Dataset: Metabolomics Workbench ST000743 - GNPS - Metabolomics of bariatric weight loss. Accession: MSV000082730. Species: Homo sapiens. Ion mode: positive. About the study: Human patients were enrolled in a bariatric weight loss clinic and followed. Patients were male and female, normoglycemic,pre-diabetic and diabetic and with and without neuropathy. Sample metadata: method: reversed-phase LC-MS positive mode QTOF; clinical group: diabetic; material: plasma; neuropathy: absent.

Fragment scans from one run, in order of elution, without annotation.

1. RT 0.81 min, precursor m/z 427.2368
strong (>30%): 427.2337
medium (5-30%): 59.0620
weak (<5%): 410.3315 410.3109 409.3499 409.3205 391.3358 373.3189 363.3241 344.9761 262.9746 133.0884

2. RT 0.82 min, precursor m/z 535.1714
strong (>30%): 535.1687 453.1688
medium (5-30%): 475.1495 437.1960

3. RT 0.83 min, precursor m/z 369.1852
strong (>30%): 369.1842 313.1204
medium (5-30%): 257.0565 175.0152 83.0497
weak (<5%): 227.0479 133.0636

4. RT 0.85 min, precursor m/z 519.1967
strong (>30%): 437.1928
medium (5-30%): 519.1985 502.2878 459.1768 416.2144
weak (<5%): 415.2099 119.0864

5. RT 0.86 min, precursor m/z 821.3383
strong (>30%): 453.1682 437.1930 407.1817

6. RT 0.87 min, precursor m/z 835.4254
strong (>30%): 437.1935 421.2116
medium (5-30%): 453.1671 420.1909
weak (<5%): 419.1873

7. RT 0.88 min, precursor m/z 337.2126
strong (>30%): 337.2157 59.0625
medium (5-30%): 279.0959
weak (<5%): 277.0904 133.0635

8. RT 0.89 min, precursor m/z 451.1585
strong (>30%): 451.1587
medium (5-30%): 434.1821 395.1024 331.1297
weak (<5%): 433.3462 433.1596 387.1921 377.0956 339.0361 337.1155 313.1219 175.0152 120.0886 119.0852

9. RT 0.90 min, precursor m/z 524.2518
strong (>30%): 451.1650
medium (5-30%): 524.2575 507.2289 433.1552 395.1050 387.1946 331.1333
weak (<5%): 377.0938

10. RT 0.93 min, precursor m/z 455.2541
strong (>30%): 455.2536 59.0626
medium (5-30%): 438.2354
weak (<5%): 420.3217 120.0887 119.0854

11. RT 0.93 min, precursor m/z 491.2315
strong (>30%): 491.2284
medium (5-30%): 473.3589 403.3610 59.0621
weak (<5%): 473.3775 473.2408 455.3746 455.3488 437.3321 431.2627 419.3456 413.3267 385.3599 329.2384

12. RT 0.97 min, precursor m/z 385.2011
strong (>30%): 251.1303 133.0639
medium (5-30%): 385.2044
weak (<5%): 367.1877 235.1308 105.0683

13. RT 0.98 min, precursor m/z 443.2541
strong (>30%): 443.2526
medium (5-30%): 59.0622
weak (<5%): 425.3651 407.3559 407.3470 398.2060 389.3361 361.2030 301.1389 263.1304 147.1142 135.0782 120.0861 119.0852

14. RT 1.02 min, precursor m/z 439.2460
strong (>30%): 439.2497 261.1118 119.0852
medium (5-30%): 305.1787 133.0651 111.0410
weak (<5%): 403.3252 368.2957 263.1316 223.1680 88.1118

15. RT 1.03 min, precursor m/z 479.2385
strong (>30%): 479.2408
medium (5-30%): 419.1828
weak (<5%): 462.2271 435.2598

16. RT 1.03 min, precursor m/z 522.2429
strong (>30%): 505.2238 449.1514
medium (5-30%): 393.0849 385.1633 265.1080 105.0710
weak (<5%): 337.0211 119.0492

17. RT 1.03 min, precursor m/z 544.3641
strong (>30%): 544.3643
medium (5-30%): 88.1127
weak (<5%): 527.4049 526.3053 509.3744 491.3727 457.2879 439.2338 261.1137 184.0750 129.0967

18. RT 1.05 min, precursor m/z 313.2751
strong (>30%): 205.0853 149.0230 91.0542
weak (<5%): 239.0705

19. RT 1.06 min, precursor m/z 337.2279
strong (>30%): 59.0620
medium (5-30%): 279.0913 187.1083 159.1157 133.0644

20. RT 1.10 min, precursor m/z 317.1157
strong (>30%): 317.1149
medium (5-30%): 300.2606 282.2502
weak (<5%): 300.2332 299.2639 299.2529 281.2486 268.1882 264.2403 256.9629 246.2302 240.2042 135.1172 81.0694

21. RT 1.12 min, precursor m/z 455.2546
strong (>30%): 455.2505 59.0626
weak (<5%): 437.3431 419.3499

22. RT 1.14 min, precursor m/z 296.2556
strong (>30%): 149.0229
medium (5-30%): 296.2550 279.1589 205.0863

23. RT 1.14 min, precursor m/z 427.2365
strong (>30%): 427.2406
medium (5-30%): 133.0659 119.0867 59.0620
weak (<5%): 410.3562 409.3047 395.1995 383.1906 293.1495 185.1217 159.1157 145.0919 89.1159 88.1145

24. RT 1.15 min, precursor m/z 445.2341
strong (>30%): 445.2358
medium (5-30%): 59.0617
weak (<5%): 428.3121 428.2230 427.3155 409.3061 400.2557 389.1663 325.0923 301.1405 294.1507 265.1520 265.1432 133.0702

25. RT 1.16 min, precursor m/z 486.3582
strong (>30%): 486.3536 433.3696 415.3543
medium (5-30%): 469.3835 469.1973 451.3763 405.3798 88.1136 71.0635
weak (<5%): 469.2582 469.1784 335.1833 303.2383 173.1310

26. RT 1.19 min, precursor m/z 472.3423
strong (>30%): 472.3427 455.3767 455.2436
medium (5-30%): 437.3615 419.3559 401.3387 395.3552 391.3542 377.3419 119.0859
weak (<5%): 470.8353 321.1758 263.1255 133.0647

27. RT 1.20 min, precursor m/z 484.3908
strong (>30%): 484.3899 467.3715 449.3655 431.3524 403.3555
medium (5-30%): 421.3726 413.3451 405.3966 88.1120
weak (<5%): 389.3347 371.3274 291.2372 229.2164 133.0867

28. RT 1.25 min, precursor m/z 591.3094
strong (>30%): 591.3124
medium (5-30%): 532.2551
weak (<5%): 574.4208 574.3956 574.2281 531.3305 531.2347 408.2672 368.0709 353.1929 313.2323 292.2512 104.1050 59.0625

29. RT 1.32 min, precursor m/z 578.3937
strong (>30%): 520.3411
medium (5-30%): 578.3959 502.3295 184.0723

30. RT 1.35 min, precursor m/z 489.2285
strong (>30%): 489.2273
medium (5-30%): 472.2806 59.0626
weak (<5%): 472.3600 471.3405 431.1665 416.2123 415.2155 383.1477 249.1057 120.0867 119.0827 105.0699 58.8918

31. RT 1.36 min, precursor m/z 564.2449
strong (>30%): 547.2690 413.1998 119.0840
medium (5-30%): 564.2505 529.3210 503.1829 461.1994 279.1218 133.0640
weak (<5%): 547.2145 529.4255 521.2161 427.1614 367.1872

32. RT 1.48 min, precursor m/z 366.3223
strong (>30%): 88.1133
medium (5-30%): 366.3176 349.2957 195.1234

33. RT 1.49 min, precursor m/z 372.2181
strong (>30%): 205.1208 159.1156
medium (5-30%): 372.2166 355.1938 323.2586 144.0918 133.0638 131.0845
weak (<5%): 355.1227 355.1023 309.1821 271.1559 157.1024 119.0859

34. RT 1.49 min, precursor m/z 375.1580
strong (>30%): 375.1581 173.0574 157.1001
medium (5-30%): 317.1831 225.0879 142.0783 141.0658 97.0783
weak (<5%): 274.1661 266.2191 142.0941 133.0922 89.0643 59.0602

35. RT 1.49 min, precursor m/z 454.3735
strong (>30%): 454.3759 437.3491 313.2744
medium (5-30%): 413.2669 401.3350 287.1692 283.1765 282.2798 133.0847 102.1253 89.0602
weak (<5%): 410.3150 383.2986 88.1105

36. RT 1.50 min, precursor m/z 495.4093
strong (>30%): 495.4086 477.3951 477.2435 459.3809 454.1660 441.3749 267.1600 184.0724
medium (5-30%): 478.3598 477.2215 423.3612 413.2708 267.1731 104.1052

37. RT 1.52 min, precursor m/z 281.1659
strong (>30%): 281.1676 151.0282 150.0261 149.0232
medium (5-30%): 207.0935 206.0895
weak (<5%): 123.0348

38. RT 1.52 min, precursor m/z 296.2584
strong (>30%): 149.0231
medium (5-30%): 296.2603 279.1595 205.0861

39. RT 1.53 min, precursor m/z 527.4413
strong (>30%): 527.4412
medium (5-30%): 59.0625
weak (<5%): 519.3283 510.3182 509.4466 426.1543 425.1404 301.1410 184.0752 113.0908

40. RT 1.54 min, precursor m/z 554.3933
strong (>30%): 496.3412
medium (5-30%): 554.3951 478.3300 184.0728

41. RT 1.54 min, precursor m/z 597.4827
strong (>30%): 597.4780
medium (5-30%): 496.3419 59.0626
weak (<5%): 579.3916 579.3458 539.4388 538.2069 535.2958 518.3307 497.3537 319.2284 318.1232 184.0706 104.1063

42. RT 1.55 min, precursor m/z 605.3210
strong (>30%): 605.3215 547.3543
medium (5-30%): 546.3625 184.0719
weak (<5%): 588.4491 545.3068 529.3509 185.0815 59.0622

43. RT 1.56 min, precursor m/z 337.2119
strong (>30%): 337.2104 59.0625
medium (5-30%): 279.0898 277.2053
weak (<5%): 319.2590

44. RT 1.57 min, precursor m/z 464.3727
strong (>30%): 464.3713 447.3496 411.3295 223.1683
medium (5-30%): 447.1681 429.3391 401.3454 387.3177 205.1590 187.1472 167.1074 163.1470 149.0938 135.0816

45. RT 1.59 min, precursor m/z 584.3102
strong (>30%): 584.3094
medium (5-30%): 525.2393 497.3445
weak (<5%): 582.4365 567.4612 566.3881 549.4456 531.4379 524.3307 496.3380 443.2758 421.2296 184.0697 104.1070

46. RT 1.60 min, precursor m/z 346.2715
strong (>30%): 346.2747
medium (5-30%): 329.0040 302.0268 286.0087 284.0224 252.9964 214.0516 194.0296 172.9816 115.1254 98.9873
weak (<5%): 329.2523 279.2396 196.0386

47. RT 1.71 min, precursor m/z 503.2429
strong (>30%): 503.2442
medium (5-30%): 444.2797 443.2813 119.0857 105.0717 59.0627
weak (<5%): 485.3999 467.3917 400.2565 383.1867 383.1458 371.2961 369.1740 119.0489

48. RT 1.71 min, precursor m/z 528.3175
strong (>30%): 528.3215
medium (5-30%): 510.3020 469.2931 387.2891
weak (<5%): 511.4124 511.3178 504.3409 498.7916 478.3341 425.2664 356.2964 339.2883 104.1077 59.0624

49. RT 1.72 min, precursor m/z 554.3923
strong (>30%): 496.3413
medium (5-30%): 554.3951 478.3310 184.0735

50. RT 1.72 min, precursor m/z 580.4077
strong (>30%): 522.3571
medium (5-30%): 580.4074 504.3459 184.0729
weak (<5%): 302.1437 301.1409

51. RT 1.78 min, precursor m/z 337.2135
strong (>30%): 337.2103 59.0624
medium (5-30%): 320.2848 319.1966 152.0997 151.0967
weak (<5%): 89.0603

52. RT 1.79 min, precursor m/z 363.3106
strong (>30%): 363.3058 303.2192 281.1781 251.0467 195.1187
medium (5-30%): 346.0111 328.2468 309.2328 302.0181 278.2238 177.1111 149.0320 133.0846 89.0609

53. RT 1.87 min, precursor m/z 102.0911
strong (>30%): 102.0932 60.0468
medium (5-30%): 60.0834

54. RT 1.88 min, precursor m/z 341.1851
strong (>30%): 341.1860
weak (<5%): 323.3008 323.2829 323.1934 309.2134 281.1858 229.0344 166.0798 165.0707 152.0626 59.0608

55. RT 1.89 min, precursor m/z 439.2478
strong (>30%): 439.2481 319.1953
medium (5-30%): 379.2184
weak (<5%): 320.1988

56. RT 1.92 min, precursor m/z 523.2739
strong (>30%): 523.2736 505.3462 184.0724
medium (5-30%): 505.4175 185.0772 104.1072 59.0627
weak (<5%): 521.6854 487.4082 469.4000 446.2712 124.9987 105.1095

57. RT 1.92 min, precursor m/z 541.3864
strong (>30%): 541.3828
medium (5-30%): 524.4524 523.4366 506.4241 505.4275 483.3642 219.1711
weak (<5%): 524.3234 523.3721 488.4072 487.4130 470.4049 317.2727 281.2419

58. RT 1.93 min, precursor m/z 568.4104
strong (>30%): 510.3563
medium (5-30%): 568.4091 492.3452 184.0724

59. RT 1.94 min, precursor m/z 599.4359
strong (>30%): 599.4354 319.1952
weak (<5%): 470.2293 219.1739 59.0619

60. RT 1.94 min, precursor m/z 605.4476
strong (>30%): 605.4406 325.2099
medium (5-30%): 326.2138
weak (<5%): 520.3184 327.2085
